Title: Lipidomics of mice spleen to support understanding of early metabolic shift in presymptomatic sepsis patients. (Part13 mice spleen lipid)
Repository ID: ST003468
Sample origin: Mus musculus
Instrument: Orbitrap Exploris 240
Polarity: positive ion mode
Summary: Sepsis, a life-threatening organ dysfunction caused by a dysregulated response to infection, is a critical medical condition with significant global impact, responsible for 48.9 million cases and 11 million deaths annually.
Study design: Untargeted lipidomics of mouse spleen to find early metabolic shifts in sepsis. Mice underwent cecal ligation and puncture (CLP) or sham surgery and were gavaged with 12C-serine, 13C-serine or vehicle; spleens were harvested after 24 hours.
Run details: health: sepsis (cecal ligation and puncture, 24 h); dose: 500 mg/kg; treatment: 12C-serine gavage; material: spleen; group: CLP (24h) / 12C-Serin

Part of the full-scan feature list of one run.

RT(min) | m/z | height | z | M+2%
16.16 | 972.802 | 6.3e5 | 1 | -
16.16 | 752.560 | 3.6e5 | - | -
16.16 | 570.458 | 3.3e5 | - | -
16.16 | 704.517 | 3.2e5 | - | -
16.16 | 614.484 | 2.4e5 | - | -
16.16 | 227.449 | 2.4e5 | - | -
16.16 | 972.736 | 2.0e5 | - | -
16.17 | 968.863 | 5.9e5 | 1 | -
16.17 | 983.883 | 3.9e5 | - | -
16.17 | 558.421 | 3.7e5 | - | -
16.17 | 710.395 | 3.2e5 | 1 | -
16.17 | 1000.834 | 2.8e5 | 1 | -
16.17 | 682.179 | 2.1e5 | - | -
16.18 | 714.619 | 4.5e5 | - | -
16.18 | 514.394 | 3.2e5 | - | -
16.18 | 963.704 | 3.0e5 | - | -
16.18 | 459.361 | 2.2e5 | - | -
16.18 | 740.221 | 2.2e5 | - | -
16.19 | 896.770 | 1.6e6 | 1 | -
16.19 | 974.816 | 5.7e5 | 1 | -
16.19 | 939.814 | 4.9e5 | - | -
16.19 | 938.816 | 4.0e5 | - | -
16.19 | 764.573 | 2.3e5 | - | -
16.21 | 923.789 | 2.0e6 | - | -
16.21 | 948.801 | 1.6e6 | 1 | -
16.21 | 978.848 | 1.3e6 | 1 | -
16.21 | 952.832 | 1.1e6 | 1 | -
16.21 | 943.716 | 7.6e5 | 1 | -
16.21 | 1004.863 | 6.2e5 | 1 | -
16.21 | 901.727 | 5.8e5 | 1 | -
16.21 | 782.723 | 5.5e5 | 1 | 17
16.21 | 964.832 | 4.8e5 | 1 | -
16.21 | 917.699 | 3.9e5 | 1 | -
16.21 | 838.785 | 3.5e5 | 1 | -
16.21 | 1030.879 | 2.0e5 | - | -
16.22 | 927.742 | 1.1e6 | 1 | -
16.22 | 953.758 | 6.5e5 | 1 | -
16.22 | 966.848 | 5.2e5 | - | -
16.22 | 969.731 | 4.6e5 | 1 | -
16.22 | 1424.390 | 4.0e5 | 1 | -
16.23 | 808.739 | 3.7e5 | 1 | -
16.23 | 990.849 | 2.4e5 | 1 | -
16.23 | 787.678 | 2.2e5 | 1 | -
16.24 | 721.580 | 3.3e5 | - | -
16.25 | 1100.813 | 2.0e6 | 2 | -
16.25 | 1100.312 | 8.2e5 | - | -
16.26 | 839.710 | 5.2e5 | 1 | 19
16.26 | 936.791 | 3.9e5 | 2 | -
16.26 | 891.821 | 3.2e5 | - | -
16.26 | 855.685 | 2.5e5 | 1 | -
16.26 | 836.763 | 2.3e5 | - | -
16.27 | 860.770 | 1.8e6 | 1 | 28
16.27 | 865.726 | 8.9e5 | 1 | 19
16.27 | 881.700 | 5.4e5 | 1 | 22
16.27 | 917.836 | 5.4e5 | - | -
16.29 | 886.786 | 1.2e6 | 1 | -
16.29 | 950.816 | 1.2e6 | 1 | -
16.29 | 955.772 | 5.8e5 | 1 | 22
16.29 | 971.745 | 4.2e5 | 1 | 32
16.29 | 907.716 | 3.7e5 | 1 | 31
16.31 | 891.742 | 6.0e5 | 1 | 19
16.31 | 1006.879 | 5.4e5 | 1 | 31
16.31 | 992.864 | 2.1e5 | 1 | -
16.32 | 929.757 | 1.1e6 | 1 | 41
16.32 | 945.730 | 7.4e5 | 1 | -
16.32 | 912.801 | 3.3e5 | 1 | -
16.33 | 954.848 | 1.8e6 | 1 | -
16.33 | 980.864 | 1.1e6 | 1 | -
16.33 | 919.716 | 1.0e6 | 1 | -
16.33 | 877.726 | 7.2e5 | 1 | -
16.33 | 893.700 | 4.2e5 | 1 | -
16.33 | 967.852 | 3.3e5 | - | -
16.34 | 872.770 | 1.8e6 | 1 | -
16.34 | 903.742 | 1.7e6 | 1 | -
16.34 | 940.833 | 7.5e5 | 1 | -
16.35 | 424.363 | 2.2e5 | - | -
16.35 | 716.522 | 2.0e5 | - | -
16.35 | 840.123 | 1.9e5 | - | -
16.36 | 1137.821 | 1.7e6 | 2 | -
16.36 | 884.855 | 1.6e6 | - | -
16.36 | 856.818 | 1.1e6 | - | -
16.36 | 833.747 | 9.5e5 | - | -
16.36 | 855.813 | 8.7e5 | - | -
16.36 | 870.833 | 7.6e5 | - | -
16.36 | 1137.320 | 6.5e5 | - | -
16.37 | 913.893 | 5.6e5 | 1 | -
16.37 | 899.874 | 5.4e5 | 1 | -
16.37 | 974.297 | 5.0e5 | - | -
16.37 | 849.724 | 4.7e5 | - | -
16.37 | 902.741 | 2.9e5 | - | -
16.37 | 690.618 | 2.3e5 | - | -
16.37 | 843.814 | 2.2e5 | - | -
16.38 | 796.739 | 2.1e6 | 1 | 16
16.38 | 864.802 | 1.5e6 | 1 | -
16.38 | 843.684 | 8.7e5 | 1 | -
16.38 | 801.694 | 4.8e5 | - | -
16.38 | 760.463 | 2.9e5 | - | -
16.39 | 852.797 | 9.1e5 | 1 | -
16.39 | 975.297 | 5.0e5 | 2 | -
16.39 | 484.384 | 3.1e5 | - | -
